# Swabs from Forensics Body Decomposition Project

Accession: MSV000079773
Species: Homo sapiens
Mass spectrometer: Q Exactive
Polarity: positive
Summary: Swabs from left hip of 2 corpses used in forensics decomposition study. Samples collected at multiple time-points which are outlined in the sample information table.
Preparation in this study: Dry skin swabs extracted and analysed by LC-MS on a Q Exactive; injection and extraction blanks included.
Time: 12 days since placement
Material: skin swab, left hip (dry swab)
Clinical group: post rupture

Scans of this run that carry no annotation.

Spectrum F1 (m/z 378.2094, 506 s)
strong (>30%): 335.1664 337.1813 355.1928
medium (5-30%): 333.1562 336.1768 338.1846 353.1785 356.1961 357.2062
weak (<5%): 85.8968 89.0608 90.9490 121.1026 132.9774 144.9607 148.9914 189.0086 197.0311 203.0248 211.0471 225.0617 232.9305 237.0596 240.9137 243.0697 244.0971 250.9410 251.0765 255.0699 257.0865 331.1420 334.1594 339.1910 354.1850 361.2108

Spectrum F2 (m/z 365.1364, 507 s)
strong (>30%): 301.1465 319.1612 337.2057 339.2194 365.1358
medium (5-30%): 84.9608 90.9779 299.1326 319.1993 320.1637 321.2138 338.2119 343.1621
weak (<5%): 76.8770 140.0695 146.9487 165.9398 168.1946 220.9378 281.1230

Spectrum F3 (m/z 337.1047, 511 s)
strong (>30%): 337.1041
medium (5-30%): 335.1650
weak (<5%): 81.0711 83.0865 90.9489 91.9258 95.0867 109.1024 189.0074 223.8886 291.1290 311.1937 313.2085 314.2118 315.8907 319.2006 331.2207 333.1547 334.1587

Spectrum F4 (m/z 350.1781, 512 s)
strong (>30%): 307.1354 309.1562 327.1613
medium (5-30%): 90.9490 149.0611 310.1570 325.1502 328.1707 329.1801 347.1923
weak (<5%): 95.0873 114.1107 159.8671 174.1442 308.1423

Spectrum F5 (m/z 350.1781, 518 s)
strong (>30%): 307.1341 309.1504 327.1610
medium (5-30%): 149.0604 308.1434 310.1575 325.1483 328.1699 329.1787 347.1926
weak (<5%): 232.9315 285.9774 305.1223

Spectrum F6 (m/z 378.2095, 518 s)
strong (>30%): 335.1668 337.1813 355.1929
medium (5-30%): 333.1562 336.1768 338.1842 353.1765 356.1956
weak (<5%): 80.0404 89.0609 90.9486 101.0190 183.0139 189.0083 197.0292 211.0476 232.9313 239.0782 244.0978 255.0673 257.0856 265.7923 311.1930 313.2110 319.1566 334.1570 351.1707 357.2009

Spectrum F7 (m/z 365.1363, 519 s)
strong (>30%): 339.2196 365.1352
medium (5-30%): 90.9780 301.1510 319.1616 319.1957 321.2136 337.2101
weak (<5%): 150.1447 337.1723 357.2350

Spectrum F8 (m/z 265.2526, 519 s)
strong (>30%): 81.0704 83.0861 95.0859 97.1016 121.1013 247.2418 265.2523
medium (5-30%): 79.0555 85.1024 93.0703 97.0662 98.9856 107.0859 109.1015 111.0818 111.1170 120.0821 123.1167 135.1169 136.0757 137.1341 149.1324 151.1498 163.1503 165.1660 177.1665 191.1824 206.1174 226.8969 237.9113 242.8937 243.8939 248.2451 256.9449
weak (<5%): 110.1057 232.9078

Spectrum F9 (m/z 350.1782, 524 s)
strong (>30%): 307.1346 309.1509 327.1613
medium (5-30%): 305.1236 310.1572 328.1699 329.1819 347.1915
weak (<5%): 89.0601 149.0605 151.0972 325.1465

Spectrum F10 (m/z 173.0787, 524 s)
strong (>30%): 149.9402 150.0141 173.0783
medium (5-30%): 87.0444 90.9037 122.0192 125.9632 130.9662 131.9297 132.0036 133.9288 148.9769 149.9631 150.9430 151.9395 167.9530
weak (<5%): 83.9307 84.9610 89.0720 92.9017 99.0047 107.9514 108.9149 109.1022 113.9651 119.9524 128.1082 128.1447 131.9523 131.9758 140.9527 149.9808 151.0189 156.1394 167.9737 169.9502

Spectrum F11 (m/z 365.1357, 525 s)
strong (>30%): 339.2195 365.1349
medium (5-30%): 90.9779 301.1487 319.1604 319.1947 321.2140 337.2111 338.2113
weak (<5%): 109.1245 140.0694 177.8078 187.0089 237.0540

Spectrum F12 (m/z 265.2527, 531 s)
strong (>30%): 81.0704 83.0861 95.0860 97.1016 109.1014 121.1014 135.1168 247.2417 265.2523
medium (5-30%): 79.0555 84.9610 85.1025 93.0705 97.0657 98.9857 107.0860 111.0810 111.1170 120.0823 123.1170 136.0756 137.1342 149.1344 151.1502 163.1484 177.1666 191.1823 206.1175 214.8983 242.8932 243.8941 248.2491 256.9438
weak (<5%): 165.1649 215.8968 226.8954

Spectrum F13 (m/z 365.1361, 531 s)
strong (>30%): 339.2208 365.1353
medium (5-30%): 90.9780 140.0692 299.1325 301.1484 319.1611 319.1974 321.2144 337.2098 338.2119
weak (<5%): 81.0874 165.0909 175.9804 298.8423

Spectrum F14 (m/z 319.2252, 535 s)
strong (>30%): 319.2295
medium (5-30%): 207.0583 249.7722 267.8858 272.8574 296.8670 314.8773

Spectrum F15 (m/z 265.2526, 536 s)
strong (>30%): 81.0704 83.0861 95.0859 97.1016 109.1015 121.1012 135.1168 247.2420 265.2522
medium (5-30%): 79.0554 84.9612 85.0659 85.1016 93.0703 97.0654 98.9855 107.0856 111.0819 111.1171 120.0821 123.1169 131.0715 136.0757 137.1342 149.1324 151.1499 163.1478 165.1662 177.1663 206.1208 242.8935 243.8930 248.2454
weak (<5%): 136.1210 191.1804 214.8981

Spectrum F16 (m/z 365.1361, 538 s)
strong (>30%): 90.9777 321.2121 337.2100 339.2209
medium (5-30%): 83.8767 220.9374 256.2606 279.1078 301.1503 319.1630 319.1976

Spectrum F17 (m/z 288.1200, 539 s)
strong (>30%): 90.9771 208.8828 226.8936 264.8768 288.1201
medium (5-30%): 84.9610 97.1030 124.0885 165.1155 166.0993 192.9127 220.9381 236.8810 237.9094 238.9174 248.9035 254.8918 256.9438 265.9068 266.9130 267.0626 282.8871

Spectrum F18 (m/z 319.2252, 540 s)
strong (>30%): 319.2296
medium (5-30%): 89.0608 127.9077 160.0318 175.8497 188.9230 208.0609 267.8849 274.9205 296.8647 314.8791
